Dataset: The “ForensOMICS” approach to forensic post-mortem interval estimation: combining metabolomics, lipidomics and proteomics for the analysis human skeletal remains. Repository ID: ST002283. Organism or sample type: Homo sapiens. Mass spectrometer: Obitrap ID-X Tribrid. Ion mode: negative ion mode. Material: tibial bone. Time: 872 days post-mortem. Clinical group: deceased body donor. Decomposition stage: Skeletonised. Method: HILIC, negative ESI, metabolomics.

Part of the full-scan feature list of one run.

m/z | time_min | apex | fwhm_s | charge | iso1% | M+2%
667.476 | 1.72 | 1.3e5 | 15 | - | - | -
369.178 | 1.72 | 1.1e5 | 15 | - | - | -
709.485 | 1.72 | 1.1e5 | 8 | - | - | -
367.247 | 1.72 | 9.9e4 | 6 | - | - | -
434.289 | 1.72 | 8.7e4 | 8 | - | - | -
488.301 | 1.72 | 8.7e4 | 7 | - | - | -
382.257 | 1.72 | 8.3e4 | 10 | - | - | -
412.218 | 1.72 | 8.2e4 | 5 | - | - | -
594.404 | 1.72 | 8.2e4 | 8 | - | - | -
388.170 | 1.72 | 8.0e4 | 4 | - | - | -
454.279 | 1.72 | 7.6e4 | 7 | - | - | -
420.274 | 1.72 | 7.1e4 | 5 | - | - | -
499.362 | 1.72 | 6.6e4 | 4 | - | - | -
497.347 | 1.73 | 1.9e5 | 10 | - | - | -
394.294 | 1.73 | 1.5e5 | 9 | - | - | -
380.279 | 1.73 | 1.3e5 | 13 | - | - | -
699.502 | 1.73 | 1.2e5 | 7 | - | - | -
535.019 | 1.73 | 1.1e5 | 6 | - | - | -
555.245 | 1.73 | 9.3e4 | 4 | - | - | -
803.068 | 1.73 | 9.2e4 | 5 | - | - | -
521.272 | 1.73 | 8.7e4 | 5 | - | - | -
442.228 | 1.73 | 6.5e4 | 5 | - | - | -
439.230 | 1.73 | 6.5e4 | 6 | - | - | -
495.256 | 1.73 | 6.3e4 | 3 | - | - | -
495.331 | 1.74 | 2.4e5 | 12 | 1 | 44 | -
523.362 | 1.74 | 2.0e5 | 10 | - | - | -
421.278 | 1.74 | 1.9e5 | 6 | - | - | -
664.063 | 1.74 | 1.5e5 | 7 | - | - | -
426.234 | 1.74 | 1.1e5 | 6 | - | - | -
378.263 | 1.74 | 9.6e4 | 6 | - | - | -
357.176 | 1.74 | 9.2e4 | 3 | - | - | -
523.287 | 1.74 | 9.2e4 | 4 | - | - | -
356.251 | 1.74 | 9.1e4 | 7 | - | - | -
366.263 | 1.74 | 9.0e4 | 8 | - | - | -
459.007 | 1.74 | 8.8e4 | 4 | - | - | -
359.192 | 1.74 | 8.4e4 | 3 | - | - | -
701.517 | 1.74 | 8.0e4 | 5 | - | - | -
385.208 | 1.74 | 7.8e4 | 4 | - | - | -
398.239 | 1.74 | 7.8e4 | 3 | - | - | -
473.273 | 1.74 | 7.4e4 | 5 | - | - | -
428.213 | 1.74 | 7.0e4 | 4 | - | - | -
507.255 | 1.74 | 6.7e4 | 3 | - | - | -
382.207 | 1.74 | 5.6e4 | 3 | - | - | -
540.330 | 1.74 | 5.2e4 | 4 | - | - | -
413.289 | 1.75 | 2.4e5 | 11 | - | - | -
410.289 | 1.75 | 2.1e5 | 13 | 1 | 43 | -
709.448 | 1.75 | 2.0e5 | 7 | - | - | -
509.346 | 1.75 | 1.5e5 | 17 | - | - | -
368.279 | 1.75 | 1.5e5 | 12 | - | - | -
480.332 | 1.75 | 1.4e5 | 17 | - | - | -
393.188 | 1.75 | 1.1e5 | 7 | - | - | -
355.197 | 1.75 | 1.1e5 | 9 | - | - | -
351.252 | 1.75 | 1.1e5 | 5 | - | - | -
482.383 | 1.75 | 9.7e4 | 4 | - | - | -
424.218 | 1.75 | 9.1e4 | 8 | - | - | -
476.300 | 1.75 | 8.3e4 | 11 | - | - | -
553.296 | 1.75 | 6.8e4 | 5 | - | - | -
353.181 | 1.75 | 6.5e4 | 3 | - | - | -
415.285 | 1.75 | 6.1e4 | 3 | - | - | -
405.263 | 1.76 | 1.9e5 | 11 | - | - | -
569.403 | 1.76 | 1.4e5 | 22 | - | - | -
656.882 | 1.76 | 1.0e5 | 2 | - | - | -
369.213 | 1.76 | 1.0e5 | 5 | - | - | -
440.280 | 1.76 | 1.0e5 | 7 | - | - | -
487.362 | 1.77 | 2.2e5 | 5 | - | - | -
375.256 | 1.77 | 1.3e5 | 8 | - | - | -
447.273 | 1.77 | 7.7e4 | 8 | - | - | -
408.310 | 1.78 | 2.3e5 | 11 | - | - | -
583.346 | 1.78 | 2.3e5 | 8 | 1 | 53 | -
588.896 | 1.78 | 1.6e5 | 7 | - | - | -
542.347 | 1.78 | 1.6e5 | 9 | - | - | -
461.289 | 1.78 | 1.1e5 | 7 | - | - | -
441.247 | 1.78 | 7.6e4 | 8 | - | - | -
651.159 | 1.79 | 2.0e5 | 6 | - | - | -
771.137 | 1.79 | 9.8e4 | 4 | - | - | -
705.490 | 1.79 | 8.4e4 | 2 | - | - | -
425.252 | 1.79 | 8.1e4 | 9 | - | - | -
424.305 | 1.80 | 3.1e5 | 12 | - | - | -
489.167 | 1.80 | 2.8e5 | 6 | - | - | -
453.320 | 1.80 | 2.8e5 | 18 | 1 | 42 | -
395.203 | 1.80 | 2.4e5 | 9 | - | - | -
601.407 | 1.80 | 2.3e5 | 8 | - | - | -
703.150 | 1.80 | 2.1e5 | 4 | - | - | -
687.403 | 1.80 | 2.1e5 | 5 | - | - | -
643.417 | 1.80 | 2.0e5 | 6 | 1 | 52 | -
395.278 | 1.80 | 1.8e5 | 10 | - | - | -
618.438 | 1.80 | 1.7e5 | 15 | - | - | -
593.403 | 1.80 | 1.6e5 | 6 | - | - | -
513.017 | 1.80 | 1.6e5 | 6 | - | - | -
757.581 | 1.80 | 1.5e5 | 9 | - | - | -
555.424 | 1.80 | 1.5e5 | 8 | - | - | -
455.261 | 1.80 | 1.5e5 | 7 | - | - | -
463.304 | 1.80 | 1.3e5 | 10 | - | - | -
445.180 | 1.80 | 1.2e5 | 7 | - | - | -
428.308 | 1.80 | 1.2e5 | 4 | - | - | -
719.146 | 1.80 | 1.0e5 | 4 | - | - | -
427.322 | 1.80 | 1.0e5 | 9 | - | - | -
375.023 | 1.80 | 8.5e4 | 10 | - | - | -
494.311 | 1.80 | 7.6e4 | 11 | - | - | -
635.163 | 1.81 | 3.2e5 | 6 | 1 | 44 | -
